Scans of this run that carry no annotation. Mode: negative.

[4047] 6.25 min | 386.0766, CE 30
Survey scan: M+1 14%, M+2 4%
79.956:1 194.049:100

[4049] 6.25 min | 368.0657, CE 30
79.957:1 194.049:100 218.122:1

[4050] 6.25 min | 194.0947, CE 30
79.956:100 106.980:15 194.091:15

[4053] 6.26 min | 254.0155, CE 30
61.987:100

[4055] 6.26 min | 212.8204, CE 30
63.961:14 64.969:100 147.101:19 149.116:58

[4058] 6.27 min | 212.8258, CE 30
63.961:33 64.969:100 68.101:19 147.100:28 149.116:77

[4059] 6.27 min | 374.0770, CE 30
79.956:1 194.049:100 194.091:1

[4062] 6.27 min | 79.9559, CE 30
50.788:5 59.765:4 79.956:100

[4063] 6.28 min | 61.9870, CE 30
61.987:100

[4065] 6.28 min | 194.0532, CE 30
79.956:100 80.964:8 106.980:18

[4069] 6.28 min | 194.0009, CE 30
79.956:100 106.980:19

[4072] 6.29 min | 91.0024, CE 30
74.916:91 86.925:100

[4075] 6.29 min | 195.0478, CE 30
79.956:7 80.956:1 106.980:1 195.052:100

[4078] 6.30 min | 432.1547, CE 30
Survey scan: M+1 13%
79.957:1 95.951:1 96.959:4 194.049:100 216.893:3

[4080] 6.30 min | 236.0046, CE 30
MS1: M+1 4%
61.987:100 120.044:3 142.998:11

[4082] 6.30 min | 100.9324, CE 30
59.012:4 73.028:5 84.885:3 100.932:100

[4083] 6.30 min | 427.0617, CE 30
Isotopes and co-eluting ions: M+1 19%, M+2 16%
79.956:2 194.049:100 223.134:1 427.062:3

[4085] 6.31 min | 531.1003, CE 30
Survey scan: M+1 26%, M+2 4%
71.013:10 115.002:3 149.024:2 164.047:12 179.070:1 194.049:14 195.052:6 208.037:2 223.061:100

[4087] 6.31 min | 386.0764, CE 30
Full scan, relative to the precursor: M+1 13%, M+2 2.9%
79.957:1 194.049:100 217.037:1

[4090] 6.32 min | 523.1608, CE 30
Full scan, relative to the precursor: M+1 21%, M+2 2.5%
79.956:2 194.049:100 194.092:1

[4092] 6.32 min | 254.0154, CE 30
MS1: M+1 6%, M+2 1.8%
61.987:100 213.917:2

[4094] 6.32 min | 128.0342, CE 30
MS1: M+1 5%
82.029:4 128.034:100

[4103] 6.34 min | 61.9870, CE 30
61.987:100

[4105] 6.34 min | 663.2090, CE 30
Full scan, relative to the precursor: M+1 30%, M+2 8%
79.956:2 194.049:100 194.092:1

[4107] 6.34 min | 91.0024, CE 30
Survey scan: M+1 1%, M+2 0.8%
51.957:78 61.957:100 63.051:67 63.912:71 65.936:82 73.010:84 82.081:87 84.879:83 89.101:83 89.107:86

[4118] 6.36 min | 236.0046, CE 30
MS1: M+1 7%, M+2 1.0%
61.987:100 142.998:10

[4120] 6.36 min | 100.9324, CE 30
73.028:7 80.040:4 92.925:4 100.932:100

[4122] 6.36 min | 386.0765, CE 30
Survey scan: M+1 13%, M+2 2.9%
79.956:1 194.005:1 194.049:100 212.846:1

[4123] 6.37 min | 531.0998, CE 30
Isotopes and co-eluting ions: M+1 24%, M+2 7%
61.987:33 71.012:13 115.002:5 147.044:2 149.023:4 164.047:20 179.071:4 194.048:3 208.037:4 223.061:100

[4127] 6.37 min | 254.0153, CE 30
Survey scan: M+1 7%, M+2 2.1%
61.987:100

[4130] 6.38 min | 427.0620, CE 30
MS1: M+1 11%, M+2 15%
59.013:23 71.013:4 73.028:4 101.023:3 152.083:8 153.091:21 194.049:100 205.123:6 223.134:3 427.063:3

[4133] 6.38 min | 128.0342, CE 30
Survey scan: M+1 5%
82.029:1 128.034:100

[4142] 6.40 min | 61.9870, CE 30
61.987:100

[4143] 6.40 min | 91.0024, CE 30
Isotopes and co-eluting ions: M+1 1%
63.328:100 73.326:98 75.498:91 83.203:81

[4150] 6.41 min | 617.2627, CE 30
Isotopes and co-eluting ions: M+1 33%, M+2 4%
120.081:67 122.060:32 266.143:14 267.151:24 287.140:28 388.203:34 432.194:32 450.204:71 555.262:21 573.272:100

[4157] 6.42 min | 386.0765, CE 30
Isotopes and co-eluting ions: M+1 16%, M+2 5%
79.956:1 194.006:1 194.049:100

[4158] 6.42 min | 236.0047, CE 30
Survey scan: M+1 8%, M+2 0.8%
61.987:100 142.998:11

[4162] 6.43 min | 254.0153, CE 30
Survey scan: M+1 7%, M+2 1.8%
61.987:100

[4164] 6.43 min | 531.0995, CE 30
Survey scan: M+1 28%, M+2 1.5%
61.987:3 71.013:12 115.002:5 149.024:2 164.047:16 179.071:2 194.049:3 208.038:2 219.859:3 223.061:100

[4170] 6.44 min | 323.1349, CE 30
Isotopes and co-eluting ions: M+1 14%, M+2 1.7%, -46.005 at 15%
52.985:70 54.665:69 63.029:98 74.159:83 80.431:85 119.344:72 162.317:87 303.564:77 320.144:100

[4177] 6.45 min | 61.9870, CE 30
61.987:100

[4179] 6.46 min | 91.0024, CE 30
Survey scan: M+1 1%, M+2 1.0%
52.987:94 54.475:100

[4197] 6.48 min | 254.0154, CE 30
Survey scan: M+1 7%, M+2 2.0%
61.987:100

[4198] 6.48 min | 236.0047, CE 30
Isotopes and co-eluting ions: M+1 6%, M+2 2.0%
61.987:100 142.998:10 173.009:1

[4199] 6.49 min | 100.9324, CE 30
73.028:7 100.932:100

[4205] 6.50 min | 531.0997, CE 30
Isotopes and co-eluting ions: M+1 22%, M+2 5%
71.013:15 115.002:3 149.023:4 164.047:28 189.154:2 208.038:4 223.061:100 223.086:3 478.666:2 488.073:2

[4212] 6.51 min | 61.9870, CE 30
61.987:100

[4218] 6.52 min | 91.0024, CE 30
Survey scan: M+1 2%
75.547:99 77.612:100

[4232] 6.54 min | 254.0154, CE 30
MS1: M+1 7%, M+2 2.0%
61.987:100 142.998:1

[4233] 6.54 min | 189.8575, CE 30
53.018:1 61.987:17 81.935:1 112.040:2 143.864:100 161.875:49 189.857:15

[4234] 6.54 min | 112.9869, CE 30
58.144:39 68.995:100 81.632:49 92.003:49

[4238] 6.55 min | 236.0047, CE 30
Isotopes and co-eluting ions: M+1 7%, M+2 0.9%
61.987:100 142.998:10

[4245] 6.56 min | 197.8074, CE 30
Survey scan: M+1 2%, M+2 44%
160.841:35 162.838:92 197.807:100

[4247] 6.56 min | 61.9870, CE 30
61.987:100

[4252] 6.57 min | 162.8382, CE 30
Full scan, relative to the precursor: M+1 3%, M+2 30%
119.049:1 162.838:100

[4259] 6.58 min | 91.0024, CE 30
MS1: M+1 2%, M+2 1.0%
58.287:100 81.104:85 83.254:82

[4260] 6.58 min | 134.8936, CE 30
99.925:2 134.894:100

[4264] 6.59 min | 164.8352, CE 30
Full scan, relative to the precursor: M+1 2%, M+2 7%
75.007:1 87.008:1 105.018:1 121.998:1 150.028:1 164.836:100

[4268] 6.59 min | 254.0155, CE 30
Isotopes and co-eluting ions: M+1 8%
61.987:100 194.049:3 217.850:10

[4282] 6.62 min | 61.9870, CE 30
61.987:100

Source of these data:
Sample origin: Arabidopsis thaliana
Mass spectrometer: Thermo Q Exactive HF hybrid Orbitrap
Material: plant tissue
Method: HILIC amide, negative mode
Project: Arabidopsis Nit1 knockout metabolomics
